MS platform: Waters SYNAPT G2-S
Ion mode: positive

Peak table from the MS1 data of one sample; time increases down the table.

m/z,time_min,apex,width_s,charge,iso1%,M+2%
702.865,11.19,4.8e2,72,-,-,-
610.190,11.19,3.7e2,40,-,-,-
174.090,11.19,3.2e2,28,-,-,-
192.114,11.19,3.0e2,64,-,-,-
134.097,11.19,2.9e2,36,-,-,-
243.929,11.19,2.7e2,59,-,-,-
110.061,11.19,2.2e2,33,-,-,-
139.916,11.19,2.0e2,36,-,-,-
421.322,11.19,1.8e2,16,-,-,-
138.103,11.25,1.1e3,184,-,-,-
231.121,11.25,8.9e2,61,-,-,-
305.158,11.25,5.3e2,64,-,-,-
383.124,11.25,4.9e2,25,-,-,-
270.978,11.25,4.4e2,56,-,-,-
318.124,11.25,3.9e2,28,-,-,-
257.099,11.25,3.8e2,128,-,-,-
240.004,11.25,3.2e2,99,-,-,-
171.063,11.25,2.9e2,84,-,-,-
241.179,11.25,2.5e2,36,-,-,-
154.098,11.25,2.5e2,76,-,-,-
152.063,11.25,2.4e2,40,-,-,-
367.152,11.33,8.2e2,25,-,-,-
229.105,11.33,6.3e2,48,-,-,-
133.077,11.33,3.9e2,193,-,-,-
808.742,11.33,3.5e2,25,-,-,-
792.764,11.33,3.4e2,72,-,-,-
190.098,11.33,3.4e2,155,-,-,-
175.085,11.33,3.2e2,25,-,-,-
396.871,11.33,3.2e2,31,-,-,-
175.123,11.33,3.0e2,64,-,-,-
352.106,11.33,2.8e2,56,-,-,-
187.146,11.33,2.6e2,48,-,-,-
252.127,11.33,2.4e2,28,-,-,-
740.748,11.33,2.3e2,40,-,-,-
144.928,11.33,1.9e2,36,-,-,-
611.423,11.38,1.5e3,16,-,-,-
608.943,11.38,9.2e2,12,-,-,-
233.078,11.38,8.9e2,245,-,-,-
216.129,11.38,6.2e2,213,-,-,-
817.667,11.38,4.0e2,56,-,-,-
283.226,11.38,3.9e2,124,-,-,-
787.589,11.38,3.5e2,59,-,-,-
272.151,11.38,3.2e2,20,-,-,-
766.761,11.38,3.2e2,123,-,-,-
167.091,11.38,2.5e2,49,-,-,-
307.191,11.38,2.2e2,20,-,-,-
375.214,11.44,1.5e3,236,1,23,-
174.128,11.44,1.2e3,249,-,-,-
650.848,11.44,8.7e2,92,-,-,-
137.072,11.44,3.9e2,164,-,-,-
360.363,11.44,3.1e2,64,-,-,-
180.103,11.44,2.7e2,20,-,-,-
125.108,11.52,1.5e3,216,-,-,-
761.569,11.52,6.8e2,28,1,67,-
455.310,11.52,4.7e2,28,-,-,-
471.287,11.52,4.5e2,28,-,-,-
402.357,11.52,4.2e2,115,-,-,-
280.099,11.52,4.1e2,64,-,-,-
181.110,11.52,3.1e2,31,-,-,-
150.977,11.58,5.3e2,43,-,-,-
152.083,11.58,4.7e2,23,-,-,-
207.126,11.58,3.9e2,28,-,-,-
368.425,11.58,3.8e2,100,-,-,-
771.605,11.58,3.3e2,20,-,-,-
489.195,11.58,3.0e2,40,-,-,-
203.129,11.58,2.9e2,104,-,-,-
200.184,11.58,2.8e2,28,-,-,-
141.068,11.58,2.7e2,33,-,-,-
279.195,11.58,2.6e2,48,-,-,-
677.439,11.66,9.4e2,25,-,-,-
274.171,11.66,6.6e2,125,-,-,-
189.052,11.66,4.9e2,51,-,-,-
373.221,11.66,3.7e2,128,-,-,-
705.500,11.66,3.1e2,36,-,-,-
329.195,11.66,3.1e2,68,-,-,-
114.894,11.66,2.9e2,112,-,-,-
399.247,11.66,2.7e2,56,-,-,-
192.138,11.66,2.7e2,100,-,-,-
354.285,11.71,6.5e2,200,-,-,-
389.094,11.71,6.2e2,44,-,-,-
259.116,11.71,5.9e2,191,-,-,-
310.914,11.71,5.8e2,41,-,-,-
124.076,11.71,3.2e2,107,-,-,-
342.861,11.71,2.6e2,63,-,-,-
136.076,11.71,2.6e2,112,-,-,-
691.493,11.71,2.5e2,20,-,-,-
818.667,11.71,2.2e2,43,-,-,-
373.121,11.79,1.2e3,41,1,18,-
640.440,11.79,5.9e2,20,2,98,-
425.133,11.79,5.6e2,52,-,-,-
719.537,11.79,3.5e2,53,-,-,-
445.167,11.79,3.4e2,49,-,-,-
789.611,11.79,3.3e2,28,-,-,-
134.097,11.79,3.0e2,28,-,-,-
168.114,11.79,3.0e2,117,-,-,-
692.833,11.79,2.5e2,51,-,-,-
166.952,11.79,2.3e2,40,-,-,-
241.105,11.79,2.2e2,68,-,-,-
152.108,11.79,2.0e2,72,-,-,-
123.092,11.85,1.5e3,228,-,-,-
199.181,11.85,1.3e3,261,-,-,-
125.072,11.85,6.6e2,104,-,-,-
303.104,11.85,4.4e2,92,-,-,-
493.120,11.85,4.2e2,28,-,-,-
572.834,11.85,3.6e2,107,-,-,-
719.519,11.85,3.3e2,80,-,-,-
353.208,11.85,2.9e2,64,-,-,-
261.073,11.85,2.2e2,71,-,-,-
152.023,11.85,1.9e2,48,-,-,-
164.082,11.85,1.8e2,33,-,-,-
257.136,11.91,1.5e3,245,-,-,-
485.301,11.91,7.7e2,15,-,-,-
734.807,11.91,5.6e2,160,-,-,-
786.827,11.91,5.5e2,56,-,-,-
405.174,11.91,5.2e2,33,-,-,-
441.109,11.91,4.8e2,36,-,-,-
302.080,11.91,3.8e2,28,-,-,-
167.118,11.91,3.7e2,87,-,-,-
400.218,11.91,3.4e2,172,-,-,-
845.707,11.91,3.0e2,40,-,-,-
168.139,11.91,2.5e2,28,-,-,-
188.119,11.91,2.4e2,48,-,-,-
327.383,11.91,1.8e2,36,-,-,-
137.108,11.99,9.9e2,120,-,-,-
469.329,11.99,6.9e2,36,-,-,-
235.130,11.99,2.9e2,64,-,-,-
308.209,11.99,2.5e2,41,-,-,-
162.103,12.04,1.0e3,175,-,-,-
712.236,12.04,5.2e2,23,-,-,-
200.864,12.04,4.7e2,28,-,-,-
831.683,12.04,3.9e2,175,-,-,-
153.114,12.04,3.7e2,213,-,-,-
588.808,12.04,3.4e2,92,-,-,-
454.831,12.04,3.2e2,25,-,-,-
808.743,12.04,3.1e2,40,-,-,-
789.642,12.04,2.0e2,40,-,-,-
122.072,12.04,2.0e2,20,-,-,-
400.818,12.04,1.9e2,31,-,-,-
174.082,12.12,7.6e2,41,-,-,-
151.098,12.12,4.1e2,40,-,-,-
136.049,12.12,3.5e2,119,-,-,-
371.126,12.12,3.4e2,23,-,-,-
845.695,12.12,3.1e2,84,-,-,-
138.092,12.12,3.1e2,91,-,-,-
291.158,12.12,2.7e2,31,-,-,-
221.164,12.12,2.4e2,35,-,-,-
162.128,12.12,2.0e2,43,-,-,-
290.074,12.18,6.5e2,91,-,-,-
421.146,12.18,4.4e2,120,-,-,-
135.093,12.18,4.1e2,168,-,-,-
150.092,12.18,4.0e2,69,-,-,-
336.129,12.18,3.0e2,59,-,-,-
180.081,12.18,2.7e2,69,-,-,-
350.255,12.26,3.8e2,23,-,-,-
376.216,12.26,3.5e2,92,-,-,-
577.245,12.26,3.0e2,48,-,-,-
163.087,12.26,2.2e2,28,-,-,-
178.099,12.26,1.6e2,36,-,-,-
109.077,12.31,8.7e2,236,-,-,-
152.119,12.31,7.5e2,133,-,-,-
285.130,12.31,4.1e2,124,-,-,-
156.081,12.31,3.7e2,105,-,-,-
124.076,12.31,3.1e2,64,-,-,-
762.571,12.31,2.9e2,36,-,-,-
356.192,12.31,2.3e2,33,-,-,-
356.286,12.31,2.0e2,28,-,-,-
152.062,12.31,1.6e2,31,-,-,-
158.097,12.37,1.1e3,216,-,-,-
352.900,12.37,6.3e2,20,-,-,-
139.087,12.37,4.8e2,265,-,-,-
167.081,12.37,4.2e2,119,-,-,-
191.130,12.37,3.9e2,107,-,-,-
226.162,12.37,3.4e2,28,-,-,-
272.190,12.37,2.7e2,20,-,-,-
630.791,12.37,2.5e2,52,-,-,-
696.005,12.45,4.4e2,20,-,-,-
147.092,12.45,4.0e2,80,-,-,-
190.135,12.45,3.2e2,120,-,-,-
259.094,12.45,2.9e2,59,-,-,-
624.846,12.45,2.7e2,36,-,-,-
327.251,12.45,2.4e2,28,-,-,-
179.130,12.45,2.2e2,21,-,-,-
245.100,12.51,1.2e3,88,-,-,-
111.092,12.51,1.0e3,216,-,-,-
315.180,12.51,6.8e2,20,-,-,-
377.120,12.51,5.9e2,112,-,-,-
201.110,12.51,4.4e2,87,-,-,-
103.076,12.51,4.0e2,248,-,-,-
178.159,12.51,3.7e2,92,-,-,-
359.202,12.51,3.6e2,33,-,-,-
163.124,12.51,3.5e2,56,-,-,-
174.104,12.51,3.3e2,196,-,-,-
369.298,12.51,2.9e2,79,-,-,-
136.113,12.59,1.0e3,60,-,-,-
110.072,12.59,9.8e2,266,-,-,-
139.098,12.59,5.9e2,33,-,-,-
289.068,12.59,4.0e2,71,-,-,-
191.030,12.59,3.2e2,59,-,-,-
206.129,12.59,2.6e2,89,-,-,-
258.141,12.59,2.1e2,36,-,-,-
